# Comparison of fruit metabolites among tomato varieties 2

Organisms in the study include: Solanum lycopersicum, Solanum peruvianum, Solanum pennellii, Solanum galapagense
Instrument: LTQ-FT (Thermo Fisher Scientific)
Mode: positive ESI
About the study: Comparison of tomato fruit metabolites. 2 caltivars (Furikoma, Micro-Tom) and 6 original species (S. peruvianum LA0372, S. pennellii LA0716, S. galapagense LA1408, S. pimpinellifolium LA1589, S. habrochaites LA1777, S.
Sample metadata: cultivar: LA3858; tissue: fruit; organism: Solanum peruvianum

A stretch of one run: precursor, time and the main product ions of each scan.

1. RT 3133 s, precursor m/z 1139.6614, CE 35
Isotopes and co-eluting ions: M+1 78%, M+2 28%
1121.6143;356
1081.5841;999
1010.6086;41

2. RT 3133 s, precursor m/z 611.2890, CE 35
579.2029;387
450.2320;999
449.2024;637
448.2402;179
438.2745;120
399.3108;754
398.2416;589
397.1951;294
196.1430;118
195.0982;121

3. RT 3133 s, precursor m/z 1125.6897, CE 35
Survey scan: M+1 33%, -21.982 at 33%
1107.6010;223
1106.6362;241
1097.5962;36
1067.6628;777
1066.7458;999
1066.0743;154
1039.5769;32
1038.4341;35
996.6395;57
995.6572;59

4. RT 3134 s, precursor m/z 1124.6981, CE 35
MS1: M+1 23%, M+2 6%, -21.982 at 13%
1106.5272;295
1096.5427;51
1067.6724;47
1066.6331;999
1065.9053;219
1038.7000;35
995.6750;80

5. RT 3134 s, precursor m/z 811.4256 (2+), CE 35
1222.5022;59
1165.5641;133
1164.6777;72
1066.5345;62
793.5847;79
788.5330;135
736.9443;999
722.9805;131
680.3585;451
666.1343;89

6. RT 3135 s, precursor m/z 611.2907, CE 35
579.3431;421
450.2350;999
449.3533;845
448.2997;192
438.2740;167
399.2640;897
398.3303;646
397.2576;336
367.3101;122
195.0819;143

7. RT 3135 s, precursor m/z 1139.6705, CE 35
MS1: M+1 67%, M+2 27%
1121.6206;376
1082.5991;36
1081.5720;999
1053.5129;37
1010.5109;39

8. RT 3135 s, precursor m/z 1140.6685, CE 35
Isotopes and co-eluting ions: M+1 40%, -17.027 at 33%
1122.5133;463
1112.5405;37
1082.6309;999
1081.8386;250
1054.5682;35

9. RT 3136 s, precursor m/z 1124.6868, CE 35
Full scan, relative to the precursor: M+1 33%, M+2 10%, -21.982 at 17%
1106.7096;220
1106.0847;99
1096.6929;42
1067.6571;38
1066.6741;999
1065.7614;249
1038.6582;34
995.6208;88

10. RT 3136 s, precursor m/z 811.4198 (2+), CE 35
1165.5034;143
1164.5706;65
1066.5159;62
794.0500;69
788.4540;184
736.9549;999
723.0639;129
680.6015;409
679.8490;83
666.2079;99

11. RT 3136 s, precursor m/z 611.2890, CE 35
579.3890;442
450.2089;999
449.1820;604
448.1333;171
438.1990;97
399.2537;771
398.2122;556
397.2250;345
367.2612;110
195.1385;113

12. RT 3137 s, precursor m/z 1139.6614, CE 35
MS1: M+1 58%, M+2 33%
1121.5878;404
1081.5492;999
1053.5367;34
1010.5884;42

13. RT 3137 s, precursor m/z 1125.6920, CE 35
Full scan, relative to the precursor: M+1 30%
1107.6274;187
1106.5974;242
1096.6094;40
1067.5917;710
1066.5607;999
1038.7229;34
996.6107;37
995.6051;74

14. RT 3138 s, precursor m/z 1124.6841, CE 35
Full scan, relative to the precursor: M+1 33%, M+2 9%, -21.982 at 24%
1106.6831;194
1105.8792;98
1096.5863;36
1066.5890;999
1065.5673;283
1038.6385;38
995.6960;64
994.8032;33

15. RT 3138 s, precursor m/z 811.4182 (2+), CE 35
1165.5029;253
1164.5045;97
793.6819;106
788.4717;314
737.5388;314
736.7612;999
723.0436;124
680.9473;200
680.2711;535
666.1609;131

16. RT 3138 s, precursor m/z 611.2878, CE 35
579.2423;416
450.1973;999
449.2191;725
448.2060;151
438.2487;122
399.2738;833
398.2305;637
397.2573;354
367.2593;132
195.0788;134

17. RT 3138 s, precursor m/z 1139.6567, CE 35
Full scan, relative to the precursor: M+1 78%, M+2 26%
1121.5422;346
1081.5645;999
1010.4885;39

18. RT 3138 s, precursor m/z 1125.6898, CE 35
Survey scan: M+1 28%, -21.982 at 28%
1107.6444;286
1106.5974;82
1097.6573;32
1067.5918;999
1066.5221;455
1039.6428;42
996.5439;68
995.5054;41

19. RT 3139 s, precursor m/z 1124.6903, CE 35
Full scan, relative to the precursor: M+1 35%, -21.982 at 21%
1106.6711;228
1105.9742;68
1096.5586;47
1067.6038;39
1066.6611;999
1065.7771;258
1038.6475;35
995.5728;71

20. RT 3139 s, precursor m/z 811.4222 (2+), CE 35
1222.5422;78
1165.5476;159
794.0812;86
788.4605;182
737.1403;999
736.4389;192
723.0031;101
680.8531;152
680.1609;376
666.2280;110

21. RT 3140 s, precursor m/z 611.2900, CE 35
579.3726;446
450.2125;999
449.2061;661
448.3301;233
438.1800;147
437.1970;164
399.2133;849
398.2671;567
397.2670;357
367.2539;141

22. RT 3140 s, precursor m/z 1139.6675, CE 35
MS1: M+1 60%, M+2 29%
1121.5992;366
1111.6603;31
1082.6104;43
1081.5220;999
1053.5850;31
1010.5986;41

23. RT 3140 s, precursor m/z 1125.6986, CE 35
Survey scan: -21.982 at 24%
1107.7175;206
1106.6392;261
1096.6534;38
1067.6025;715
1066.6208;999
1065.8560;108
1039.7119;32
1038.6953;31
996.6301;47
995.6090;77

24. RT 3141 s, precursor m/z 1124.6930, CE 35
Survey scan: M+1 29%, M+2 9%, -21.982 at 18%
1106.6455;217
1105.7584;79
1096.6455;41
1067.5916;44
1066.5856;999
1065.5825;291
1038.6101;37
995.6838;59
994.7767;34

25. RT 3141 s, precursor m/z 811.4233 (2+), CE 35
1165.5159;201
793.6485;109
788.5400;239
737.4761;336
736.7650;999
728.2133;76
722.8884;156
680.5287;523
679.9272;165
666.5104;165

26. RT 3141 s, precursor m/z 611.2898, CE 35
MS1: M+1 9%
579.2704;409
450.2152;999
449.2106;669
448.2047;202
438.1906;139
399.2516;815
398.2296;595
397.2334;270
366.2931;124
195.1769;126

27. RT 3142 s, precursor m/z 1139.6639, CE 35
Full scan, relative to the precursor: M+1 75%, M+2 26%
1121.5635;397
1111.5302;36
1082.6210;43
1081.5164;999
1010.4696;42

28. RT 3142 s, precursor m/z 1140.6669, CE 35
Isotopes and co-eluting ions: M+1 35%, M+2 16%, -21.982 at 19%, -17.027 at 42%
1122.5840;381
1121.6100;269
1112.5455;33
1082.5544;999
1081.5179;759
1011.6454;31
1010.5571;36

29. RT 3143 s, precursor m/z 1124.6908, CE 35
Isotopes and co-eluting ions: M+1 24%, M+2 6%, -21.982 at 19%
1106.6021;242
1105.9242;49
1096.5789;43
1067.6785;46
1066.6580;999
1065.8302;207
1038.4990;46
995.7003;60

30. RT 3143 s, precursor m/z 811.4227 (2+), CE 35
1165.5034;143
793.6609;129
789.0655;88
788.2733;185
737.4890;343
736.7676;999
722.7806;117
681.0997;133
680.2614;391
666.2972;145

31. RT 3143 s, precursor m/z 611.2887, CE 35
579.2310;437
450.3121;999
449.2296;757
448.1844;212
438.2087;150
399.2469;821
398.2221;667
397.2267;367
367.3311;110
195.1416;115

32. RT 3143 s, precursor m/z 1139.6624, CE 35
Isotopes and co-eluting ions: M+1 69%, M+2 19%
1121.5479;399
1082.6805;39
1081.5068;999
1053.6423;38
1010.5044;56

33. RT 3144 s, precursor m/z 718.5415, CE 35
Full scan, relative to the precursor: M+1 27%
577.4061;999

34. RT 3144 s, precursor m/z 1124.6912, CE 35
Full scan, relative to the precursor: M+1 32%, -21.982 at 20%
1106.6272;253
1105.7457;46
1096.6448;42
1066.6309;999
1065.6749;238
1038.6139;37
995.5745;74

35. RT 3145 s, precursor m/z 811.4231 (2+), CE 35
1222.4702;89
1165.5215;150
1066.4196;70
793.7089;71
788.5593;197
737.1688;999
736.4965;247
723.0266;135
680.4014;559
666.5046;147

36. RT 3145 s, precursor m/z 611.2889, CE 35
579.4250;329
450.1863;999
449.2296;569
448.3013;195
438.2291;119
399.1916;757
398.2607;585
397.1863;277
367.2393;99
195.1113;125

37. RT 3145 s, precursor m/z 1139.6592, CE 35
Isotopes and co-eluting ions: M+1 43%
1121.5654;402
1082.6382;32
1081.5142;999
1010.4695;35

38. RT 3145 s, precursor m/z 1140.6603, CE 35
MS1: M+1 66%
1122.6357;363
1121.7711;147
1112.6399;37
1082.6355;999
1081.7163;430
1054.5756;34
1011.6040;39

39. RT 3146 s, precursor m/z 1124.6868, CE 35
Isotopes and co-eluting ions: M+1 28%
1106.6538;233
1105.8496;62
1096.5977;37
1066.6570;999
1065.8102;259
1038.6971;45
995.6439;67

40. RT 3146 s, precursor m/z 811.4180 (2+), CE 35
1222.5201;70
1165.5696;147
1164.5996;63
793.5514;63
788.5357;184
736.8847;999
722.9177;81
680.4847;388
679.8560;67
666.2292;111

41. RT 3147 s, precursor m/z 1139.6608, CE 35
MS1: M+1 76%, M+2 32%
1121.5283;390
1082.6423;32
1081.5856;999
1010.5355;42

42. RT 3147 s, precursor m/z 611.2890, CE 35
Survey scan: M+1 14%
579.2609;400
450.2456;999
449.2645;605
448.2414;144
438.3305;133
399.3152;884
398.2719;491
397.2160;283
366.2013;95
195.1352;138

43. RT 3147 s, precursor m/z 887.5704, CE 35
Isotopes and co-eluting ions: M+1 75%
869.3456;300
609.3132;373
608.6987;38
591.2745;999
531.3857;80

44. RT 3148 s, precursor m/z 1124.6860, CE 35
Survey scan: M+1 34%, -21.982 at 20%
1106.6542;233
1105.8364;48
1096.4933;39
1067.6841;36
1066.6272;999
1065.7310;150
1038.5376;48
995.6426;71

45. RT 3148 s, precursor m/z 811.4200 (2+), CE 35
1222.5454;65
1165.5403;112
1164.6312;83
1066.4507;60
793.6873;70
788.4760;191
736.9357;999
723.0240;122
680.3644;538
666.5652;100

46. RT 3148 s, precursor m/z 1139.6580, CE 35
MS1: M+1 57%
1121.5898;385
1081.5050;999
1053.5575;37
1010.5884;41

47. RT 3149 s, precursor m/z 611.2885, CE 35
579.2060;421
450.2635;999
449.2939;639
448.3046;217
438.2220;116
399.2727;830
398.3034;579
397.2594;355
367.3175;142
195.0897;133

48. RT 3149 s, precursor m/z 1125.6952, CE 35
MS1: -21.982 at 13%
1107.6082;188
1106.5986;218
1096.6052;34
1067.5986;671
1066.6567;999
1065.6726;59
996.5752;46
995.5459;73

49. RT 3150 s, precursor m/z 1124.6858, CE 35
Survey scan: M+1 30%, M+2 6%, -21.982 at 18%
1106.6045;246
1096.6265;38
1067.5374;30
1066.5122;999
995.6882;45

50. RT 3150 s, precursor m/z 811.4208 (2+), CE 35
1222.4917;66
1165.5355;161
793.6799;80
788.5345;211
737.0255;999
736.3210;130
722.8118;100
680.5609;380
679.8796;135
666.3527;137

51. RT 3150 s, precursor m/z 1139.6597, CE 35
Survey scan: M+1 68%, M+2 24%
1121.6356;382
1082.5548;30
1081.5547;999
1010.5258;39

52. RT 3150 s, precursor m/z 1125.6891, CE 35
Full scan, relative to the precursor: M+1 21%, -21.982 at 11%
1107.5923;193
1106.5985;218
1096.6208;34
1067.5990;712
1066.5592;999
996.6511;56
995.5767;72

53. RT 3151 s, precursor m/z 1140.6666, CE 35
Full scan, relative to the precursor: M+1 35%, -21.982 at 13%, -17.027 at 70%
1122.5848;436
1121.5663;353
1082.5847;999
1081.6053;894
1053.6132;31
1011.5437;45
1010.5808;38

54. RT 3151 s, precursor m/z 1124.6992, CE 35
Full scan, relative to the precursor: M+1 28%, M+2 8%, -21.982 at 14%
1106.7032;191
1106.0879;97
1096.6377;40
1067.5791;41
1066.5925;999
1065.5864;197
1038.5830;36
995.6360;64

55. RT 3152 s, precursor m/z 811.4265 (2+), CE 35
1222.5726;94
1165.5498;175
1164.5898;85
794.0712;80
788.5413;234
737.1181;999
736.4538;199
722.9990;174
680.3868;648
666.2785;122

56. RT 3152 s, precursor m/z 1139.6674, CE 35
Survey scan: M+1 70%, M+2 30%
1121.5682;374
1082.6069;33
1081.5732;999
1053.5919;31
1010.4573;41

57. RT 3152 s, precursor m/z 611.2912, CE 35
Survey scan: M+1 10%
579.2354;430
450.2515;999
449.2510;621
448.1903;172
438.1460;132
399.2564;823
398.2286;582
397.1756;361
367.2886;110
196.1255;132

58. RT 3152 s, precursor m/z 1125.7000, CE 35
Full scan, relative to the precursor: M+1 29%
1107.6071;298
1106.5767;64
1097.7034;55
1067.6783;999
1066.8904;431
1066.0455;77
1039.5996;36
996.6646;67
995.6028;35

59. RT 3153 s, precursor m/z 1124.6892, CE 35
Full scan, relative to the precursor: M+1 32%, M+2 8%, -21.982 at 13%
1106.5546;286
1067.5669;31
1066.5701;999
1065.6609;141
1038.6409;44
995.5364;70

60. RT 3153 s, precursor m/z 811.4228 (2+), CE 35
1165.5616;121
1164.6661;69
1066.4614;54
793.5463;69
788.5632;173
736.9427;999
722.7274;87
681.0318;142
680.2458;406
666.2033;100

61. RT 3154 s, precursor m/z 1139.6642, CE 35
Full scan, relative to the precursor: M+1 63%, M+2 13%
1121.5648;402
1111.5891;31
1082.5840;42
1081.5474;999
1053.6040;32
1010.4949;40

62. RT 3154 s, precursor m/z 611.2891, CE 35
579.3702;370
450.2459;999
449.2433;612
448.2412;175
438.2763;139
399.3641;741
398.3310;608
397.2252;296
367.2067;107
195.0576;131

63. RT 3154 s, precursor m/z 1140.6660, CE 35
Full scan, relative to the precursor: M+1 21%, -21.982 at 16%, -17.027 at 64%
1122.5665;443
1121.6758;58
1083.6140;38
1082.5923;999
1081.7163;246
1011.5581;38

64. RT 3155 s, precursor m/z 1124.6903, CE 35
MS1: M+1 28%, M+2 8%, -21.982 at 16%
1106.4929;322
1096.6501;40
1066.6305;999
1065.8296;300
1038.6169;46
995.6144;55

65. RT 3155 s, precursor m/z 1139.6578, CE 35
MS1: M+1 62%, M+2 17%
1121.5508;414
1082.5056;32
1081.5708;999
1053.5647;31
1010.5327;40

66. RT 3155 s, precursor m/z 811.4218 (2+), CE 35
1165.5449;176
1164.5051;67
1066.4938;68
793.6570;71
788.6130;178
736.9337;999
722.7933;83
680.9219;128
680.2093;368
666.2272;137

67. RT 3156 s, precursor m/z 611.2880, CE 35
579.2111;373
450.2245;999
449.1675;639
448.1894;185
438.2577;145
399.1965;828
398.2446;540
397.2515;269
196.1319;108
195.0707;155

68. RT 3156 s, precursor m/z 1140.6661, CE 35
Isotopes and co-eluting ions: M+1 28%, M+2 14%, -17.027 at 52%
1122.5913;341
1121.5675;349
1082.6022;813
1081.5088;999
1011.4888;34
1010.5287;39

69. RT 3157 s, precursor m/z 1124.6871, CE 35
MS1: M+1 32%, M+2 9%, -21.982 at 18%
1106.6747;201
1106.0630;44
1096.5139;44
1066.5206;999
1038.5415;31
995.7222;66

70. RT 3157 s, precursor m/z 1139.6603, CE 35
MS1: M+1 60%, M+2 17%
1121.5776;366
1081.5487;999
1053.6013;31
1010.5022;43

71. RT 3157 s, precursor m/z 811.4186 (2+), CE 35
1222.5282;108
1165.5493;159
1164.6956;119
793.5899;106
788.3138;182
737.4962;343
736.8115;999
722.8727;145
680.4844;531
666.2180;154

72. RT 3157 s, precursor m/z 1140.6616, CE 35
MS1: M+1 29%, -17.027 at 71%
1122.5547;377
1121.5798;233
1112.6526;33
1082.5770;999
1081.5626;628
1011.6106;38

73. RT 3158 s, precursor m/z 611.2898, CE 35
579.3272;378
450.2100;999
449.2601;710
448.2999;246
438.2605;142
399.2495;826
398.2184;653
397.2259;390
367.3892;125
195.0688;143

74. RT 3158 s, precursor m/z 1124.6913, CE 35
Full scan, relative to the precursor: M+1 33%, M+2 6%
1106.6709;213
1105.8112;78
1096.6326;40
1067.5859;31
1066.6141;999
1065.5667;260
1038.6265;31
995.6515;69

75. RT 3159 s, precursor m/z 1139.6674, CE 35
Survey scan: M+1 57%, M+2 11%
1121.6305;380
1081.5599;999
1053.5884;36
1010.6768;33

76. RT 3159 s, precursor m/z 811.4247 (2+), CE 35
1165.5480;137
1164.6382;92
793.6199;97
788.2921;149
737.5048;233
736.8472;999
723.1100;113
681.0016;162
680.2426;464
666.2214;113

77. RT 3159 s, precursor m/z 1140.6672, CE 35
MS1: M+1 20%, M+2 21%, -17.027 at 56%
1122.5994;430
1121.6680;192
1082.6016;999
1081.6183;569
1011.5677;40

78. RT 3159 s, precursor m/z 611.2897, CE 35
579.4146;518
450.2931;999
449.1976;650
448.1995;214
438.1921;148
399.2383;834
398.2106;629
397.1988;332
367.2593;118
195.0975;127

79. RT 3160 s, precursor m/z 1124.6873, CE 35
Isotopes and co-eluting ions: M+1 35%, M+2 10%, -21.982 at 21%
1106.6407;250
1105.6182;157
1096.5833;35
1066.6006;999
1065.6239;720
1038.6277;42
995.5621;72
994.5795;51

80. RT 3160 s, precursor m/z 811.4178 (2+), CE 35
1222.5485;97
1165.5724;180
793.7051;118
788.5214;178
737.5286;253
736.8212;999
722.8551;140
680.4620;480
679.8251;98
666.4966;139

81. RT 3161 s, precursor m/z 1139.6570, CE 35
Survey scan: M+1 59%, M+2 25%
1121.5686;354
1082.6016;33
1081.5135;999
1010.4470;38

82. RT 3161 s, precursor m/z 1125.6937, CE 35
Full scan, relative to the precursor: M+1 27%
1107.6089;247
1106.8135;71
1097.7030;37
1067.6489;999
1066.7705;345
1065.9292;38
996.5574;80
995.4529;34

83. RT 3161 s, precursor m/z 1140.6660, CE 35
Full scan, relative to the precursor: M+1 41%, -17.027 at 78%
1122.5706;386
1121.6038;336
1082.5815;999
1081.5723;911
1054.5532;33
1011.5996;42
1010.4830;46

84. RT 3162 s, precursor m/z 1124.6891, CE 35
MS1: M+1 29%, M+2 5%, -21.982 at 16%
1106.6489;241
1105.7917;58
1066.6526;999
1065.7898;293
1038.5870;38
995.6062;82

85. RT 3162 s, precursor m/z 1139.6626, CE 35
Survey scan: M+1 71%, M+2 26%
1121.5935;362
1082.6250;31
1081.5530;999
1010.6182;41

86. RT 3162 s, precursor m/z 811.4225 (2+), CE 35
1222.6018;66
1165.5646;132
1164.7894;78
793.6810;75
788.5336;200
736.9369;999
728.0996;82
722.9614;167
680.4914;435
666.4100;107

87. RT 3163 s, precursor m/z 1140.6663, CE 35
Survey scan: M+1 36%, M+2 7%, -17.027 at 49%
1122.5654;420
1121.5439;179
1082.5900;999
1081.6184;521
1011.6292;32

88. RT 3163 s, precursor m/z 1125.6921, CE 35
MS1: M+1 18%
1107.6340;258
1106.6155;169
1097.5792;34
1067.6072;999
1066.6614;679
1065.9053;79
1039.5742;35
1038.6953;32
996.6050;66
995.6433;45

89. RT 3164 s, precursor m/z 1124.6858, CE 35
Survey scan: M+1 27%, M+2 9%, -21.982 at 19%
1106.5588;259
1067.5615;34
1066.4875;999
1038.6597;43
995.4946;58

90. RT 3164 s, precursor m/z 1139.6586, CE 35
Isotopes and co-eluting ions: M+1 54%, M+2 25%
1121.6083;397
1111.5753;33
1081.6085;999
1053.5286;35
1010.6932;34

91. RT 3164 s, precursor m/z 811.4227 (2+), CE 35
1222.5060;86
1165.4838;194
793.6860;72
788.4877;224
737.6483;252
736.8138;999
723.0259;173
681.0771;149
680.2632;482
666.3940;123

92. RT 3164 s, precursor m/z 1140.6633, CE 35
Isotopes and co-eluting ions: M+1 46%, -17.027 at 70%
1122.5742;402
1121.6599;144
1082.5979;999
1081.6343;401
1054.5525;33
1011.5786;37

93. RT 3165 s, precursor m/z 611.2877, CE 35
579.2797;398
450.2467;999
449.2562;583
448.2591;172
438.2214;125
399.2833;825
398.2830;547
397.2489;411
366.2269;101
195.0701;131

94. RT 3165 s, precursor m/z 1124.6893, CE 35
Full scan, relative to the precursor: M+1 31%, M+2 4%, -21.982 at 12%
1106.5251;329
1096.6335;43
1067.5901;56
1066.6328;999
1066.0284;433
1038.6094;40
995.5006;101

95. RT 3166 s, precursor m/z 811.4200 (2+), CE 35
1222.4800;100
1165.4625;190
793.6428;75
788.5430;235
737.4709;303
736.7673;999
722.7128;120
681.1345;145
680.3080;571
666.4755;166

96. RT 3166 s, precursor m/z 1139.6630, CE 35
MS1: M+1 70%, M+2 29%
1121.5653;368
1082.6007;30
1081.5454;999
1053.5065;30
1010.5352;45

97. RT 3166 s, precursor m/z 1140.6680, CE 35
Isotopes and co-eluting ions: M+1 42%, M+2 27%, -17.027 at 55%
1122.5929;376
1121.6219;311
1082.5920;999
1081.6172;841
1054.7246;33
1011.5757;43
1010.5947;34

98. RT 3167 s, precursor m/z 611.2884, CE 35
579.2726;359
450.2392;999
449.2270;620
448.1877;153
399.2851;944
398.3165;631
397.1937;379
369.3463;104
367.2490;107
195.1333;124

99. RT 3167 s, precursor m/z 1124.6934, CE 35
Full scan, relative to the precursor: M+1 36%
1106.6373;246
1105.6588;82
1096.7144;42
1067.6061;39
1066.5857;999
1065.5471;378
1038.6938;32
995.5928;70

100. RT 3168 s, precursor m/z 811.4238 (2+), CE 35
1222.5609;72
1165.3912;146
1164.3711;50
1066.4287;51
794.2150;49
788.5533;138
736.9679;999
723.0309;103
680.3708;434
666.2083;115

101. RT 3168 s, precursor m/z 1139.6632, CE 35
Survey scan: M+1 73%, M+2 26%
1121.5449;390
1081.5386;999
1010.5386;35

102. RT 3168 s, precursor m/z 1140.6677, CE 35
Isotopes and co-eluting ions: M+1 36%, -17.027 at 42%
1122.5969;372
1121.7867;204
1082.6204;999
1081.7490;505
1054.6122;32
1011.6005;44

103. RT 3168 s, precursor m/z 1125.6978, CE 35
1107.6119;238
1106.5979;218
1097.6283;35
1096.6183;31
1067.6071;938
1066.5845;999
1039.6545;37
1038.5811;33
996.6906;60
995.6581;67

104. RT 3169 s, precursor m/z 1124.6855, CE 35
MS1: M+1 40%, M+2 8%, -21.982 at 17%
1106.6473;240
1105.7168;96
1096.5889;37
1067.7034;32
1066.6121;999
1065.6395;347
1038.6069;43
995.5847;78

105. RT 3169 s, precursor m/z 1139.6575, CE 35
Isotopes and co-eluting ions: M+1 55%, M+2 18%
1121.5592;392
1081.5702;999
1010.4541;43

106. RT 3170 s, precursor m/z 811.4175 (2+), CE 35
1222.5320;112
1165.5676;226
793.5461;104
788.3791;204
737.5495;374
736.7534;999
722.7746;114
680.9740;233
680.2063;576
666.4183;196

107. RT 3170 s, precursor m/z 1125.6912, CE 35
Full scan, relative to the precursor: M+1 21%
1107.6271;342
1106.6378;162
1097.6152;42
1067.6531;999
1066.8235;855
1066.0786;194
1039.5918;49
1038.6687;35
996.6099;76
995.6638;73

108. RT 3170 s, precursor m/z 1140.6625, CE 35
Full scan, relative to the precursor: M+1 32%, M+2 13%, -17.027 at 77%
1122.5657;456
1121.5847;236
1082.6140;999
1081.6859;745
1011.4917;37
1010.4806;34

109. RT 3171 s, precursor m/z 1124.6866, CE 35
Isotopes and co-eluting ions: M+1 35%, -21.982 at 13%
1106.6044;266
1105.7499;69
1096.5688;40
1066.6477;999
1065.7719;328
1038.5977;42
995.6372;66

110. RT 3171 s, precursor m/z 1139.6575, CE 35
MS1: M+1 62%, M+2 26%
1121.6006;421
1111.7156;36
1082.5839;37
1081.5828;999
1053.5654;42
1010.5342;52

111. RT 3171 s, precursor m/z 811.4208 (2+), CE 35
1222.5367;80
1165.5498;179
1164.5266;78
788.5143;234
737.4750;315
736.7733;999
723.0474;141
681.0006;169
680.2256;531
666.5257;139

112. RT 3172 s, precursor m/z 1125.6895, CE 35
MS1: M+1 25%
1107.6550;259
1106.7417;107
1097.6345;37
1067.6469;999
1066.7002;499
1065.7891;54
996.6005;71

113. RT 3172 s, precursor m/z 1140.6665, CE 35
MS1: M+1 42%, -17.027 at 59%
1122.6177;337
1121.7007;320
1082.5708;999
1081.5564;743
1011.5811;31
1010.5325;37

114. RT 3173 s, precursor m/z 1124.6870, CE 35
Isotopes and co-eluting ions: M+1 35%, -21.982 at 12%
1106.5837;252
1105.5764;82
1096.6063;38
1066.5782;999
1065.5835;363
995.5874;66
994.7328;40

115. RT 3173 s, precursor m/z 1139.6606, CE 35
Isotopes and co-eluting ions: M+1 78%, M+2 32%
1121.5380;398
1082.5859;44
1081.5920;999
1053.5592;33
1010.4769;50

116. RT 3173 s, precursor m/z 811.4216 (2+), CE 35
1222.5908;69
1165.5127;136
1164.5588;75
793.6628;106
788.4976;194
736.9422;999
723.1108;134
680.5925;401
679.9515;110
666.2031;107

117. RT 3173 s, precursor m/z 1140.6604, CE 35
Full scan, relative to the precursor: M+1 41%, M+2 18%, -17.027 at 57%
1122.5675;405
1121.5536;397
1112.5425;30
1111.5129;34
1082.5886;968
1081.6124;999
1053.5554;32
1011.5164;41
1010.5090;39

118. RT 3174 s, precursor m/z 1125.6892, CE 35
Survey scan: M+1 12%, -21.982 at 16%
1107.6292;228
1106.5684;234
1096.7698;34
1067.5889;765
1066.5211;999
1039.6245;33
1038.6471;36
996.6075;45
995.4446;71
